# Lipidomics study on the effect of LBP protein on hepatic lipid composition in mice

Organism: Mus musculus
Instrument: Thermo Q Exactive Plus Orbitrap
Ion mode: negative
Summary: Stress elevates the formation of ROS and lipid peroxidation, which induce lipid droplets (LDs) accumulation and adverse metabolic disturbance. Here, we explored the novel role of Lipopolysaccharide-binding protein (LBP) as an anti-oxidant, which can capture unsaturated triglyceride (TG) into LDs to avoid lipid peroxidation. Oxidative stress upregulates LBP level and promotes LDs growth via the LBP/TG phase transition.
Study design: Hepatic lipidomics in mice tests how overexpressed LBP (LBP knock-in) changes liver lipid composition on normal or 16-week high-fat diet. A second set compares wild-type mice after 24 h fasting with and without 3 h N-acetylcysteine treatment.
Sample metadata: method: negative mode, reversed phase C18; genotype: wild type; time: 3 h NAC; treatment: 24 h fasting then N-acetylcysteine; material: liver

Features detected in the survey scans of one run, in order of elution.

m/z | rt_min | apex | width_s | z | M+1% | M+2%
241.1445 | 3.25 | 6.9e4 | 9 | - | - | -
539.3526 | 3.27 | 9.1e5 | 11 | 1 | 34 | -
313.2384 | 3.27 | 7.4e5 | 12 | 1 | 23 | -
378.9185 | 3.27 | 7.0e5 | 36 | - | - | -
208.0645 | 3.27 | 6.1e5 | 15 | - | - | -
462.2994 | 3.27 | 4.7e5 | 11 | - | - | -
342.2469 | 3.27 | 4.3e5 | 11 | 1 | 29 | -
455.2822 | 3.27 | 4.2e5 | 12 | 1 | 31 | -
446.9059 | 3.27 | 4.0e5 | 35 | - | - | -
476.2781 | 3.27 | 3.7e5 | 13 | 1 | 25 | -
299.9188 | 3.27 | 3.7e5 | 15 | - | - | -
310.9310 | 3.27 | 3.7e5 | 39 | - | - | -
304.9139 | 3.27 | 3.5e5 | 36 | - | - | -
397.2390 | 3.27 | 3.3e5 | 15 | 1 | 30 | -
339.1999 | 3.27 | 3.3e5 | 13 | - | - | -
554.3828 | 3.27 | 3.3e5 | 12 | 1 | 41 | -
440.8888 | 3.27 | 3.2e5 | 23 | - | - | -
479.2967 | 3.27 | 3.0e5 | 12 | - | - | -
500.2782 | 3.27 | 2.8e5 | 15 | 1 | 35 | -
568.2681 | 3.27 | 2.7e5 | 11 | 1 | 29 | -
378.1681 | 3.27 | 2.6e5 | 17 | - | - | -
457.1134 | 3.27 | 2.5e5 | 19 | - | - | -
226.9656 | 3.27 | 2.4e5 | 16 | - | - | -
475.2883 | 3.27 | 2.4e5 | 8 | - | - | -
1004.6764 | 3.27 | 2.3e5 | 8 | 1 | 66 | -
471.2541 | 3.27 | 2.2e5 | 15 | - | - | -
394.8912 | 3.27 | 2.1e5 | 20 | - | - | -
650.3667 | 3.27 | 1.9e5 | 12 | - | - | -
483.2728 | 3.27 | 1.9e5 | 9 | - | - | -
813.5677 | 3.27 | 1.8e5 | 11 | - | - | -
407.2568 | 3.27 | 1.7e5 | 13 | - | - | -
520.1767 | 3.27 | 1.7e5 | 9 | - | - | -
511.2160 | 3.27 | 1.5e5 | 8 | - | - | -
596.3572 | 3.27 | 1.5e5 | 9 | - | - | -
829.5247 | 3.27 | 1.5e5 | 9 | 1 | 75 | -
961.6269 | 3.27 | 1.4e5 | 8 | - | - | -
353.2000 | 3.27 | 1.3e5 | 16 | - | - | -
520.9101 | 3.27 | 1.3e5 | 31 | - | - | -
428.2704 | 3.27 | 1.2e5 | 15 | - | - | -
378.1509 | 3.27 | 1.2e5 | 20 | - | - | -
396.2441 | 3.27 | 1.1e5 | 11 | - | - | -
522.3558 | 3.27 | 1.1e5 | 11 | - | - | -
1017.6896 | 3.27 | 1.1e5 | 5 | - | - | -
473.2829 | 3.27 | 1.1e5 | 17 | - | - | -
371.9008 | 3.27 | 1.0e5 | 17 | - | - | -
458.8616 | 3.27 | 9.9e4 | 30 | - | - | -
311.2016 | 3.27 | 9.6e4 | 21 | - | - | -
429.2829 | 3.27 | 9.5e4 | 16 | - | - | -
456.8628 | 3.27 | 9.3e4 | 19 | - | - | -
507.2723 | 3.27 | 9.0e4 | 12 | - | - | -
526.8492 | 3.27 | 8.6e4 | 19 | - | - | -
718.3526 | 3.27 | 7.8e4 | 8 | - | - | -
326.9036 | 3.27 | 7.8e4 | 15 | - | - | -
501.2107 | 3.27 | 7.4e4 | 9 | - | - | -
404.8818 | 3.27 | 7.0e4 | 22 | - | - | -
507.3498 | 3.27 | 6.8e4 | 7 | - | - | -
451.2833 | 3.27 | 6.4e4 | 13 | - | - | -
404.9220 | 3.27 | 6.1e4 | 11 | - | - | -
307.0362 | 3.27 | 5.6e4 | 13 | - | - | -
232.9313 | 3.29 | 5.0e5 | 13 | 1 | 23 | -
354.3011 | 3.29 | 4.7e5 | 11 | 1 | 30 | -
325.1842 | 3.29 | 3.8e5 | 13 | - | - | -
311.1686 | 3.29 | 2.9e5 | 13 | - | - | -
508.8765 | 3.29 | 2.4e5 | 21 | - | - | -
256.9549 | 3.29 | 2.3e5 | 19 | - | - | -
309.1740 | 3.29 | 2.2e5 | 15 | - | - | -
526.2932 | 3.29 | 1.9e5 | 12 | - | - | -
524.2995 | 3.29 | 1.9e5 | 13 | - | - | -
285.2434 | 3.29 | 1.8e5 | 11 | - | - | -
730.2475 | 3.29 | 1.4e5 | 9 | - | - | -
446.3276 | 3.29 | 1.2e5 | 8 | - | - | -
559.4735 | 3.29 | 1.2e5 | 12 | - | - | -
681.4914 | 3.29 | 1.2e5 | 5 | - | - | -
297.1530 | 3.29 | 1.2e5 | 12 | - | - | -
717.5493 | 3.29 | 1.1e5 | 16 | - | - | -
826.5598 | 3.29 | 1.0e5 | 23 | - | - | -
548.2763 | 3.29 | 9.5e4 | 9 | - | - | -
325.9062 | 3.29 | 8.8e4 | 12 | - | - | -
443.2591 | 3.29 | 7.8e4 | 7 | - | - | -
267.1965 | 3.29 | 6.1e4 | 55 | - | - | -
229.9369 | 3.31 | 2.9e5 | 13 | - | - | -
1001.6958 | 3.31 | 2.1e5 | 8 | 1 | 56 | -
454.1136 | 3.31 | 1.8e5 | 19 | - | - | -
382.1620 | 3.31 | 1.7e5 | 17 | - | - | -
233.9297 | 3.31 | 1.7e5 | 15 | - | - | -
736.2648 | 3.31 | 1.6e5 | 11 | - | - | -
456.1142 | 3.31 | 1.6e5 | 16 | - | - | -
609.2376 | 3.31 | 1.4e5 | 9 | - | - | -
379.1864 | 3.31 | 1.4e5 | 16 | - | - | -
640.4020 | 3.31 | 1.4e5 | 13 | - | - | -
454.2859 | 3.31 | 1.4e5 | 13 | - | - | -
597.1110 | 3.31 | 1.4e5 | 9 | - | - | -
401.2697 | 3.31 | 1.3e5 | 7 | - | - | -
802.5608 | 3.31 | 1.2e5 | 12 | - | - | -
988.6823 | 3.31 | 1.1e5 | 8 | - | - | -
347.2202 | 3.31 | 1.1e5 | 15 | - | - | -
236.0959 | 3.31 | 1.1e5 | 9 | - | - | -
514.2838 | 3.31 | 1.1e5 | 17 | - | - | -
341.2695 | 3.31 | 1.0e5 | 19 | - | - | -
439.8885 | 3.31 | 9.5e4 | 11 | - | - | -
